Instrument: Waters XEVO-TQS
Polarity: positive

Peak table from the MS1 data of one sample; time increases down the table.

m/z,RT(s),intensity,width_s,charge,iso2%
142.231,209,2.2e6,19,-,-
358.313,209,2.2e6,63,-,-
179.866,209,2.0e6,118,-,-
341.415,209,1.5e6,61,-,-
341.351,209,1.5e6,19,-,-
268.193,212,4.3e6,95,-,-
253.024,212,3.6e6,96,-,-
250.400,212,3.4e6,99,-,-
394.988,212,2.7e6,90,-,-
341.735,212,1.9e6,99,-,-
150.040,212,1.9e6,96,-,-
146.584,212,1.7e6,54,-,-
366.633,212,1.7e6,19,-,-
213.661,215,3.7e6,38,-,-
252.512,215,3.6e6,102,-,-
394.860,215,2.7e6,38,-,-
395.116,215,2.4e6,38,-,-
394.924,215,2.3e6,87,-,-
394.732,215,2.2e6,106,-,-
421.678,215,2.2e6,93,-,-
341.607,215,2.1e6,87,-,-
359.593,215,2.0e6,63,-,-
359.081,215,1.7e6,52,-,-
341.543,215,1.5e6,22,-,-
278.626,215,1.3e6,25,-,-
150.232,218,2.2e6,74,-,-
356.777,218,2.1e6,39,-,-
339.687,218,1.8e6,55,-,-
213.789,218,1.6e6,25,-,-
254.816,218,1.3e6,16,-,-
250.592,222,5.3e6,90,-,-
150.168,222,2.3e6,71,-,-
149.912,222,2.1e6,25,-,-
366.889,222,1.9e6,35,-,-
213.725,222,1.7e6,19,-,-
146.840,225,2.2e6,22,-,-
343.911,225,1.8e6,16,-,-
394.604,225,1.4e6,83,-,-
421.550,225,1.4e6,64,-,-
218.782,228,4.1e6,9,-,-
219.038,228,3.4e6,13,-,-
421.998,228,3.1e6,90,-,-
347.688,228,2.6e6,33,-,-
421.870,228,2.4e6,90,-,-
366.761,228,2.0e6,96,-,-
135.959,228,1.5e6,28,-,-
339.367,228,1.4e6,25,-,-
348.072,231,2.9e6,32,-,-
347.944,231,2.7e6,39,-,-
421.614,231,2.5e6,58,-,-
366.825,231,1.6e6,80,-,-
149.720,231,1.6e6,32,-,-
233.823,231,1.3e6,25,-,-
394.796,234,2.2e6,121,-,-
279.138,234,1.8e6,80,-,-
347.752,237,3.2e6,42,-,-
348.136,237,2.6e6,33,-,-
149.976,237,1.9e6,87,-,-
394.540,237,1.5e6,30,-,-
422.318,237,1.5e6,26,-,-
233.759,237,1.4e6,13,-,-
347.816,240,2.8e6,42,-,-
347.624,240,2.2e6,42,-,-
146.648,240,2.2e6,80,-,-
428.846,240,2.1e6,36,-,-
428.910,240,1.5e6,30,-,-
347.432,240,1.4e6,23,-,-
179.802,244,2.1e6,109,-,-
313.893,244,1.4e6,36,-,-
347.496,247,3.7e6,23,-,-
339.815,247,1.9e6,30,-,-
348.200,251,2.7e6,42,-,-
347.560,251,2.0e6,58,-,-
339.751,251,1.6e6,26,-,-
146.776,254,2.6e6,45,-,-
341.479,254,1.9e6,71,-,-
233.567,254,1.2e6,57,-,-
359.209,254,1.1e6,23,-,-
136.215,254,8.8e5,26,-,-
183.067,254,8.7e5,30,-,-
341.863,257,2.2e6,55,-,-
271.842,257,2.0e6,25,-,-
179.610,257,1.6e6,64,-,-
340.007,257,1.1e6,41,-,-
422.126,261,2.7e6,71,-,-
180.378,261,2.2e6,58,-,-
233.887,261,1.5e6,38,-,-
366.953,261,1.4e6,77,-,-
395.308,261,1.3e6,33,-,-
214.109,261,1.3e6,41,-,-
147.032,261,1.3e6,49,-,-
341.991,261,1.3e6,16,-,-
138.903,264,4.0e6,41,-,-
278.562,264,1.7e6,83,-,-
234.015,264,1.6e6,28,-,-
256.096,264,1.4e6,38,-,-
184.987,264,1.1e6,44,-,-
141.207,264,1.1e6,22,-,-
181.723,267,2.1e6,41,-,-
140.823,267,1.8e6,51,-,-
178.458,267,1.5e6,42,-,-
139.415,270,5.8e6,35,-,-
199.964,270,4.0e6,41,-,-
297.572,270,2.0e6,28,-,-
297.444,270,1.9e6,25,-,-
255.840,270,1.8e6,41,-,-
140.631,270,1.7e6,41,-,-
279.202,270,1.7e6,76,-,-
298.148,270,1.7e6,35,-,-
146.520,270,1.5e6,44,-,-
139.287,270,1.4e6,45,-,-
233.759,270,1.4e6,35,-,-
313.957,270,1.3e6,55,-,-
157.849,273,3.7e6,47,-,-
157.465,273,1.9e6,57,-,-
255.712,273,1.7e6,35,-,-
97.492,273,1.7e6,41,-,-
182.939,273,1.2e6,25,-,-
366.633,273,1.1e6,35,-,-
158.041,276,4.4e6,49,-,-
157.657,276,4.0e6,41,-,-
422.318,276,2.0e6,32,-,-
255.904,276,1.9e6,44,-,-
180.250,276,1.8e6,70,-,-
181.787,276,1.8e6,41,-,-
213.853,276,1.5e6,22,-,-
181.851,276,1.5e6,70,-,-
256.801,276,1.2e6,28,-,-
138.455,276,1.1e6,32,-,-
118.806,276,1.1e6,51,-,-
254.624,276,1.0e6,45,-,-
98.068,280,3.7e6,44,-,-
213.981,280,2.5e6,22,-,-
213.725,280,1.8e6,25,-,-
297.636,280,1.8e6,38,-,-
158.297,280,1.6e6,25,-,-
358.697,280,1.4e6,51,-,-
254.752,280,1.2e6,52,-,-
140.567,280,1.2e6,32,-,-
171.930,280,1.2e6,22,-,-
394.540,280,1.1e6,60,-,-
395.052,283,3.2e6,61,-,-
341.799,283,2.3e6,22,-,-
279.266,283,2.0e6,41,-,-
255.776,283,1.9e6,54,-,-
233.951,283,1.8e6,60,-,-
341.927,283,1.6e6,16,-,-
255.584,283,1.5e6,54,-,-
182.107,283,1.4e6,35,-,-
296.996,283,1.2e6,28,-,-
180.058,286,2.2e6,70,-,-
297.828,286,2.1e6,54,-,-
297.508,286,1.9e6,35,-,-
199.516,286,1.7e6,51,-,-
421.614,286,1.7e6,47,-,-
256.032,286,1.6e6,66,-,-
255.968,286,1.5e6,28,-,-
298.212,286,1.2e6,32,-,-
254.496,286,1.1e6,57,-,-
256.929,286,1.0e6,32,-,-
332.839,286,9.0e5,19,-,-
297.892,289,2.7e6,38,-,-
199.260,289,2.4e6,63,-,-
297.956,289,2.1e6,63,-,-
255.648,289,1.8e6,35,-,-
296.740,289,1.5e6,22,-,-
255.520,289,1.4e6,61,-,-
145.240,289,1.3e6,47,-,-
332.711,289,1.1e6,32,-,-
443.119,292,2.2e6,35,-,-
181.915,292,2.1e6,38,-,-
311.781,292,1.4e6,44,-,-
213.661,292,1.3e6,41,-,-
146.840,295,1.2e6,35,-,-
422.062,299,1.7e6,73,-,-
235.807,299,1.3e6,28,-,-
279.074,302,1.9e6,66,-,-
367.017,302,1.7e6,25,-,-
358.761,302,1.6e6,63,-,-
149.912,302,1.5e6,38,-,-
298.020,302,1.5e6,22,-,-
166.937,302,1.1e6,32,-,-
146.456,302,9.5e5,25,-,-
233.503,305,1.3e6,28,-,-
348.008,305,1.1e6,22,-,-
313.829,308,1.0e6,28,-,-
252.320,308,9.5e5,41,-,-
140.695,308,8.3e5,13,-,-
178.458,308,6.9e5,22,-,-
135.831,311,2.5e6,66,-,-
119.190,311,1.1e6,25,-,-
492.531,311,7.7e5,32,-,-
135.639,314,2.1e6,57,-,-
421.550,314,1.7e6,63,-,-
119.126,314,1.3e6,54,-,-
366.889,314,1.1e6,44,-,-
149.656,314,9.0e5,54,-,-
135.895,318,2.1e6,51,-,-
179.674,318,1.0e6,22,-,-
150.296,318,9.5e5,28,-,-
